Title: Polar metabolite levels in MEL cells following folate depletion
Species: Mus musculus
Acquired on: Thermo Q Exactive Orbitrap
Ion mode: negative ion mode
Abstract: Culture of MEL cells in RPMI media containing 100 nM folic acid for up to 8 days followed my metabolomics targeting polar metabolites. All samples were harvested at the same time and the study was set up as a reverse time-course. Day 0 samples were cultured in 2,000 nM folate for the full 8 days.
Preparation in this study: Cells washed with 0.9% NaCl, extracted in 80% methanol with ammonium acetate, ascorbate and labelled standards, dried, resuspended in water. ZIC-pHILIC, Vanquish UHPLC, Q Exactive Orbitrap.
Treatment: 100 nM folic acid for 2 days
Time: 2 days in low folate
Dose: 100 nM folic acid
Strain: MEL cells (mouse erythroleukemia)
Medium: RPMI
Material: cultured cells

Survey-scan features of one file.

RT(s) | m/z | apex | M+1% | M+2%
535 | 71.014 | 7.7e5 | - | -
535 | 664.121 | 7.6e5 | 26 | -
537 | 318.097 | 2.0e7 | 10 | 2
537 | 171.007 | 1.3e7 | 3 | -
537 | 88.041 | 4.5e6 | - | -
537 | 256.096 | 2.2e6 | 7 | -
537 | 197.023 | 2.0e6 | - | -
540 | 130.051 | 2.8e7 | 4 | 1
540 | 211.002 | 3.8e6 | - | -
540 | 382.552 | 1.0e6 | - | -
542 | 165.041 | 4.1e6 | 6 | -
542 | 195.052 | 1.3e6 | - | -
542 | 310.115 | 7.5e5 | 13 | -
542 | 353.091 | 6.3e5 | - | -
544 | 88.041 | 1.2e7 | 4 | -
544 | 101.025 | 1.8e6 | - | -
546 | 383.048 | 3.1e6 | 14 | 3
546 | 111.009 | 3.0e6 | - | -
546 | 379.070 | 2.4e6 | 14 | -
546 | 161.046 | 9.9e5 | - | -
546 | 130.015 | 8.3e5 | - | -
546 | 378.074 | 7.0e5 | - | -
546 | 694.133 | 6.1e5 | 27 | -
549 | 147.030 | 9.3e6 | 6 | 1
549 | 94.981 | 7.4e6 | - | -
549 | 179.057 | 2.9e6 | 7 | -
549 | 71.014 | 1.5e6 | - | -
549 | 119.035 | 1.0e6 | - | -
549 | 397.081 | 8.0e5 | 12 | -
549 | 374.115 | 7.8e5 | 15 | -
549 | 143.035 | 7.4e5 | - | -
551 | 89.025 | 5.5e6 | - | -
551 | 346.057 | 5.2e6 | 11 | 2
551 | 401.059 | 7.0e5 | 15 | -
551 | 391.034 | 6.1e5 | - | -
553 | 100.986 | 8.0e5 | - | -
556 | 662.105 | 1.4e7 | 25 | 6
556 | 94.981 | 7.5e6 | - | -
556 | 540.055 | 4.8e6 | 17 | 4
556 | 294.030 | 2.1e6 | 11 | 3
556 | 189.005 | 1.5e6 | - | -
556 | 165.020 | 8.1e5 | - | -
558 | 145.062 | 2.7e7 | 5 | -
558 | 367.053 | 1.3e7 | 14 | -
558 | 375.039 | 2.9e6 | - | -
558 | 365.037 | 2.2e6 | - | -
558 | 393.049 | 1.3e6 | - | -
558 | 127.052 | 1.0e6 | - | -
558 | 470.062 | 9.7e5 | - | -
560 | 838.142 | 6.5e6 | 36 | -
560 | 87.009 | 4.3e6 | - | -
560 | 111.009 | 2.4e6 | - | -
560 | 218.067 | 1.8e6 | - | -
560 | 255.234 | 7.6e5 | - | -
562 | 174.018 | 1.5e7 | - | -
562 | 99.009 | 1.9e6 | - | -
562 | 174.966 | 1.9e6 | - | -
565 | 175.017 | 3.7e7 | - | -
565 | 175.014 | 1.2e7 | - | -
565 | 360.047 | 4.2e6 | 26 | -
567 | 373.040 | 1.5e7 | 19 | -
567 | 358.048 | 7.1e6 | - | -
567 | 175.012 | 6.3e6 | - | -
567 | 71.014 | 2.8e6 | - | -
567 | 389.014 | 1.8e6 | - | -
569 | 359.044 | 2.6e7 | - | -
569 | 351.080 | 2.4e6 | - | -
569 | 350.050 | 1.6e6 | - | -
569 | 175.075 | 1.6e6 | - | -
571 | 175.018 | 3.9e7 | - | -
571 | 175.032 | 2.5e7 | - | -
571 | 175.035 | 1.5e7 | - | -
571 | 175.101 | 1.1e7 | - | -
571 | 175.040 | 6.6e6 | - | -
571 | 174.541 | 1.4e6 | - | -
574 | 175.025 | 5.6e9 | 7 | 1
574 | 351.058 | 3.9e8 | 14 | 3
574 | 115.004 | 7.6e7 | 4 | -
574 | 87.009 | 1.3e7 | - | -
574 | 131.047 | 7.2e6 | - | -
574 | 127.004 | 4.8e6 | - | -
574 | 85.030 | 2.0e6 | - | -
574 | 549.059 | 1.7e6 | - | -
574 | 86.001 | 1.3e6 | - | -
574 | 73.030 | 1.1e6 | - | -
576 | 174.963 | 1.0e7 | - | -
576 | 113.025 | 5.6e6 | - | -
576 | 505.080 | 6.3e5 | - | -
578 | 175.018 | 4.0e7 | - | -
578 | 174.948 | 1.1e7 | - | -
581 | 482.110 | 7.2e6 | 18 | -
581 | 272.089 | 1.5e6 | - | -
581 | 105.020 | 1.2e6 | - | -
583 | 306.077 | 1.7e8 | 10 | 4
583 | 152.535 | 1.1e7 | 16 | -
583 | 613.164 | 3.1e6 | - | -
583 | 309.082 | 2.9e6 | - | -
583 | 504.093 | 2.2e6 | - | -
583 | 131.035 | 1.0e6 | - | -
585 | 175.088 | 5.4e6 | - | -
585 | 328.060 | 9.8e5 | - | -
587 | 534.124 | 1.3e7 | 18 | -
587 | 96.970 | 6.7e6 | - | -
587 | 665.178 | 2.8e6 | - | -
587 | 390.082 | 2.1e6 | - | -
590 | 358.092 | 4.3e6 | 13 | -
590 | 214.049 | 3.5e6 | - | -
590 | 74.025 | 1.9e6 | - | -
590 | 489.144 | 1.1e6 | - | -
590 | 78.959 | 1.1e6 | - | -
590 | 717.194 | 9.9e5 | - | -
590 | 146.093 | 8.0e5 | - | -
590 | 110.985 | 6.9e5 | - | -
590 | 893.228 | 6.3e5 | - | -
591 | 505.145 | 3.2e6 | 24 | 7
592 | 128.036 | 3.3e7 | 6 | -
592 | 244.060 | 1.7e7 | 8 | -
592 | 102.056 | 1.4e7 | 5 | -
592 | 329.113 | 1.2e7 | 13 | -
592 | 182.059 | 9.0e6 | 5 | -
592 | 146.052 | 3.4e6 | - | -
592 | 146.040 | 3.4e6 | - | -
592 | 146.051 | 2.5e6 | - | -
592 | 168.043 | 1.4e6 | - | -
592 | 122.985 | 1.2e6 | - | -
592 | 145.987 | 8.5e5 | - | -
592 | 280.036 | 6.6e5 | - | -
594 | 146.046 | 5.2e8 | 0 | 1
594 | 147.049 | 3.1e7 | 2 | -
594 | 315.082 | 2.4e6 | - | -
594 | 344.061 | 2.4e6 | 19 | -
594 | 152.060 | 1.6e6 | - | -
594 | 322.079 | 9.4e5 | - | -
594 | 315.070 | 7.3e5 | - | -
596 | 168.028 | 2.4e6 | - | -
599 | 278.089 | 1.5e6 | - | -
599 | 201.022 | 9.9e5 | - | -
599 | 558.067 | 7.5e5 | - | -
601 | 278.999 | 1.2e6 | - | -
601 | 267.073 | 1.0e6 | - | -
601 | 334.127 | 7.0e5 | - | -
603 | 132.031 | 3.8e7 | 5 | 1
603 | 137.041 | 2.4e6 | - | -
603 | 165.020 | 6.2e5 | - | -
603 | 330.045 | 5.8e5 | - | -
605 | 367.053 | 1.7e7 | - | -
605 | 385.064 | 3.8e6 | - | -
605 | 229.012 | 3.1e6 | 6 | -
605 | 375.039 | 3.0e6 | 14 | -
605 | 154.013 | 7.6e5 | - | -
605 | 88.041 | 7.4e5 | - | -
605 | 405.045 | 6.0e5 | - | -
608 | 426.024 | 6.2e6 | 13 | 10
608 | 393.049 | 1.4e6 | - | -
608 | 346.057 | 7.5e5 | - | -
610 | 211.002 | 8.1e5 | - | -
611 | 513.089 | 2.2e6 | 18 | -
612 | 337.057 | 3.3e7 | 10 | 2
612 | 115.004 | 2.8e6 | - | -
612 | 487.101 | 2.1e6 | 16 | -
612 | 125.047 | 9.5e5 | - | -
612 | 386.067 | 6.0e5 | 26 | -
615 | 94.981 | 7.3e6 | - | -
615 | 313.045 | 3.8e6 | 8 | 3
615 | 135.030 | 3.5e6 | - | -
617 | 294.050 | 3.2e6 | 10 | -
617 | 303.036 | 1.2e6 | 35 | -
619 | 606.076 | 2.0e7 | 19 | 5
619 | 117.020 | 7.4e6 | 5 | -
619 | 302.534 | 6.6e6 | 6 | -
619 | 345.024 | 5.1e6 | 10 | 2
619 | 613.144 | 1.6e6 | 25 | 5
619 | 99.009 | 8.6e5 | - | -
621 | 168.991 | 4.9e6 | 3 | -
621 | 96.970 | 3.6e6 | - | -
621 | 361.019 | 2.4e6 | 9 | -
621 | 338.990 | 7.9e5 | - | -
624 | 94.981 | 7.2e6 | - | -
624 | 258.039 | 3.3e6 | 6 | -
624 | 89.025 | 1.8e6 | - | -
624 | 101.025 | 1.3e6 | - | -
628 | 87.009 | 2.3e6 | - | -
628 | 368.057 | 2.2e6 | - | -
628 | 128.036 | 1.7e6 | - | -
631 | 99.009 | 1.0e6 | 7 | -
633 | 191.020 | 2.7e7 | 7 | 1
633 | 147.030 | 1.6e7 | 6 | 1
633 | 129.020 | 1.2e7 | 6 | 1
633 | 94.981 | 7.2e6 | - | -
633 | 209.031 | 3.8e6 | - | -
633 | 347.041 | 3.0e6 | 11 | -
633 | 165.041 | 8.1e5 | 9 | -
633 | 239.017 | 5.9e5 | - | -
635 | 145.015 | 9.1e6 | 6 | 1
635 | 101.025 | 3.0e6 | 5 | -
635 | 100.986 | 1.0e6 | - | -
637 | 383.048 | 2.3e6 | 16 | -
640 | 229.012 | 2.4e6 | 5 | -
640 | 401.059 | 1.4e6 | 16 | -
640 | 312.061 | 6.7e5 | 8 | -
640 | 390.038 | 6.5e5 | - | -
642 | 96.970 | 1.5e7 | - | -
642 | 409.045 | 2.8e6 | 14 | 3
642 | 391.034 | 2.2e6 | 12 | -
642 | 427.055 | 1.0e6 | 16 | -
642 | 408.048 | 7.1e5 | - | -
644 | 288.997 | 1.5e6 | 8 | -
644 | 407.029 | 1.1e6 | 12 | -
644 | 425.039 | 9.0e5 | 11 | -
644 | 307.008 | 7.3e5 | - | -
647 | 96.970 | 3.1e7 | 0 | 1
647 | 194.947 | 8.1e6 | - | -
647 | 259.023 | 7.3e6 | 7 | 2
647 | 176.936 | 3.7e6 | - | -
647 | 357.001 | 1.6e6 | 7 | -
647 | 128.036 | 1.2e6 | - | -
647 | 292.924 | 9.9e5 | - | -
647 | 84.009 | 7.9e5 | - | -
647 | 216.929 | 7.2e5 | - | -
647 | 174.947 | 7.1e5 | - | -
647 | 314.906 | 5.9e5 | - | -
649 | 333.060 | 5.2e6 | 10 | 3
649 | 168.991 | 1.6e6 | - | -
651 | 333.028 | 1.6e6 | 10 | -
651 | 351.039 | 1.2e6 | 12 | -
651 | 221.061 | 6.2e5 | - | -
654 | 275.022 | 8.9e6 | 9 | -
654 | 274.026 | 2.2e6 | - | -
654 | 349.023 | 1.5e6 | 12 | -
654 | 133.019 | 9.3e5 | - | -
656 | 133.015 | 1.6e8 | 5 | 1
656 | 115.004 | 1.2e7 | 4 | 1
656 | 317.033 | 2.3e6 | 13 | -
656 | 316.037 | 6.8e5 | 11 | 44
656 | 71.014 | 6.2e5 | - | -
658 | 179.057 | 8.1e6 | 7 | -
658 | 309.047 | 1.0e6 | - | -
658 | 90.972 | 7.1e5 | - | -
661 | 289.034 | 3.9e6 | 8 | 2
661 | 236.989 | 7.6e5 | - | -
663 | 625.938 | 1.5e6 | 22 | 16
665 | 527.959 | 2.4e7 | 26 | 13
665 | 263.476 | 2.2e7 | 23 | -
665 | 426.024 | 8.5e6 | 12 | 2
665 | 285.050 | 7.8e6 | 8 | 2
665 | 264.474 | 2.8e6 | - | -
665 | 78.959 | 1.8e6 | - | -
665 | 528.460 | 1.3e6 | 32 | -
665 | 543.936 | 1.1e6 | 11 | -
665 | 134.048 | 8.4e5 | - | -
665 | 252.491 | 8.1e5 | - | -
665 | 271.465 | 7.8e5 | - | -
666 | 505.990 | 5.1e7 | 11 | 3
666 | 516.974 | 5.9e6 | 36 | -
667 | 90.972 | 1.1e6 | - | -
667 | 545.969 | 7.2e5 | 21 | 16
670 | 402.996 | 1.8e6 | 10 | -
670 | 546.504 | 8.7e5 | 39 | -
672 | 565.050 | 1.2e7 | 18 | 5
672 | 308.979 | 4.3e6 | 6 | -
672 | 282.021 | 2.1e6 | 5 | -
672 | 211.002 | 8.6e5 | - | -
674 | 135.030 | 3.4e7 | 4 | 1
674 | 207.015 | 1.1e7 | 7 | 2
674 | 289.116 | 8.9e5 | 13 | -
677 | 423.024 | 3.2e6 | 15 | 3
677 | 173.010 | 1.2e6 | 6 | 4
677 | 422.027 | 7.8e5 | - | -
677 | 742.073 | 7.7e5 | 26 | -
679 | 189.052 | 1.2e6 | 6 | -
679 | 89.025 | 1.2e6 | - | -
679 | 391.034 | 1.1e6 | 13 | -
686 | 259.023 | 1.5e7 | 7 | 2
686 | 425.082 | 3.5e6 | 15 | 7
686 | 393.009 | 9.5e5 | - | -
686 | 362.998 | 8.2e5 | 7 | -
686 | 429.089 | 8.1e5 | 13 | -
686 | 175.036 | 5.8e5 | 7 | -
688 | 184.986 | 5.3e6 | 4 | 1
688 | 373.102 | 3.0e6 | 13 | 3
688 | 154.976 | 1.8e6 | 3 | -
688 | 128.036 | 1.1e6 | - | -
688 | 101.025 | 5.8e5 | - | -
693 | 468.068 | 3.4e6 | 14 | 4
693 | 205.036 | 1.9e6 | 7 | -
693 | 129.020 | 1.9e6 | - | -
695 | 94.981 | 5.9e6 | - | -
695 | 289.069 | 5.8e5 | 11 | -
697 | 367.053 | 1.8e6 | - | -
705 | 313.005 | 1.3e6 | 6 | -
707 | 243.473 | 2.6e6 | 22 | -
707 | 465.984 | 2.5e6 | 11 | 3
707 | 487.953 | 1.1e6 | 22 | 13
707 | 252.478 | 7.7e5 | 17 | -
709 | 89.025 | 1.0e6 | - | -
712 | 343.008 | 7.3e5 | 9 | -
712 | 244.953 | 6.4e5 | - | -
714 | 611.149 | 1.3e7 | 25 | 9
714 | 305.070 | 6.4e6 | 22 | -
714 | 166.976 | 3.6e6 | 3 | 30
714 | 614.152 | 1.1e6 | 20 | 10
714 | 78.959 | 6.3e5 | - | -
714 | 633.131 | 6.2e5 | 19 | 10
716 | 617.156 | 5.8e5 | 20 | 11
718 | 89.025 | 1.1e6 | - | -
718 | 588.078 | 9.0e5 | 20 | 5
721 | 94.981 | 5.6e6 | - | -
721 | 88.988 | 2.9e6 | 3 | -
721 | 165.041 | 9.3e5 | - | -
721 | 265.021 | 7.6e5 | 11 | -
723 | 210.973 | 1.1e6 | - | -
723 | 288.950 | 9.8e5 | - | -
723 | 204.999 | 8.2e5 | 7 | -
723 | 84.009 | 8.0e5 | - | -
723 | 275.018 | 7.7e5 | 9 | -
725 | 518.958 | 9.0e5 | 27 | 17
725 | 247.058 | 5.8e5 | 10 | -
728 | 402.996 | 2.9e6 | 10 | 3
728 | 496.989 | 1.7e6 | 11 | 4
728 | 258.976 | 6.6e5 | 23 | -
729 | 504.932 | 9.8e6 | 25 | 16
730 | 482.962 | 2.5e7 | 11 | 4
730 | 251.962 | 9.9e6 | 20 | -
730 | 493.947 | 1.5e6 | 30 | -
730 | 252.961 | 1.2e6 | - | -
730 | 78.959 | 8.3e5 | - | -
730 | 442.018 | 7.9e5 | 12 | -
730 | 421.961 | 6.7e5 | 31 | -
730 | 323.030 | 6.6e5 | 12 | -
732 | 338.990 | 2.1e7 | 7 | 2
732 | 168.991 | 2.3e6 | 4 | -
732 | 89.025 | 1.1e6 | - | -
735 | 96.960 | 7.6e6 | - | -
735 | 194.928 | 5.9e6 | - | -
735 | 129.020 | 5.0e6 | 5 | -
735 | 290.968 | 2.5e6 | 6 | 2
735 | 288.988 | 1.9e6 | 8 | 5
735 | 191.011 | 8.2e5 | - | -
735 | 191.029 | 7.4e5 | - | -
735 | 191.027 | 6.2e5 | - | -
735 | 415.957 | 5.8e5 | - | -
737 | 191.020 | 1.2e8 | 7 | 1
737 | 173.010 | 1.1e7 | 7 | 1
737 | 111.009 | 5.2e6 | 5 | -
737 | 294.994 | 4.9e6 | 5 | 3
737 | 212.990 | 2.6e6 | 11 | 15
737 | 293.998 | 1.1e6 | - | -
737 | 231.000 | 7.1e5 | 15 | 11
737 | 87.009 | 6.6e5 | - | -
737 | 217.017 | 6.1e5 | 7 | -
739 | 191.012 | 7.6e5 | - | -
744 | 369.001 | 2.2e6 | 9 | 3
744 | 372.972 | 1.2e6 | 13 | 5
744 | 128.036 | 9.4e5 | 7 | -
746 | 481.979 | 6.2e6 | 10 | 3
746 | 251.470 | 4.4e6 | 21 | -
749 | 503.947 | 1.9e6 | 23 | 12
749 | 604.072 | 7.5e5 | 17 | 5
749 | 402.012 | 7.1e5 | 12 | -
758 | 89.025 | 9.3e5 | 4 | -
760 | 128.036 | 8.4e5 | - | -
763 | 388.946 | 3.1e6 | 6 | 2
765 | 111.009 | 1.5e6 | - | -
767 | 89.025 | 9.1e5 | - | -
770 | 173.010 | 4.6e6 | 7 | 1
770 | 129.020 | 3.5e6 | 6 | 1
772 | 94.981 | 4.7e6 | - | -
777 | 304.062 | 8.3e5 | 9 | 5
784 | 84.009 | 6.5e5 | - | -
786 | 94.981 | 4.7e6 | - | -
786 | 579.030 | 9.5e5 | 18 | 6
787 | 521.985 | 4.6e6 | 11 | 3
787 | 543.953 | 3.5e6 | 24 | 14
787 | 271.473 | 2.1e6 | 22 | -
787 | 442.019 | 5.9e5 | 11 | -
795 | 453.068 | 4.4e6 | 14 | 3
795 | 226.030 | 3.3e6 | 3 | -
795 | 89.025 | 8.7e5 | - | -
795 | 111.009 | 7.8e5 | - | -
799 | 349.043 | 6.6e5 | 15 | 3
807 | 189.005 | 2.1e6 | 7 | -
828 | 94.981 | 4.2e6 | - | -
835 | 100.986 | 7.5e5 | - | -
841 | 84.009 | 6.7e5 | - | -
849 | 131.083 | 6.6e5 | - | -
859 | 94.981 | 4.3e6 | - | -
862 | 173.105 | 1.9e7 | 6 | -
862 | 131.083 | 1.8e6 | 6 | 2
862 | 89.025 | 7.1e5 | - | -
863 | 94.981 | 4.4e6 | - | -
863 | 183.113 | 1.3e6 | - | -
863 | 129.020 | 1.1e6 | - | -
863 | 195.087 | 8.5e5 | 7 | -
863 | 369.199 | 6.2e5 | 12 | -
865 | 172.959 | 1.4e6 | - | -
872 | 94.981 | 4.3e6 | - | -
874 | 129.020 | 8.9e5 | - | -
892 | 129.020 | 7.0e5 | - | -
892 | 128.036 | 6.8e5 | - | -
904 | 94.981 | 3.8e6 | - | -
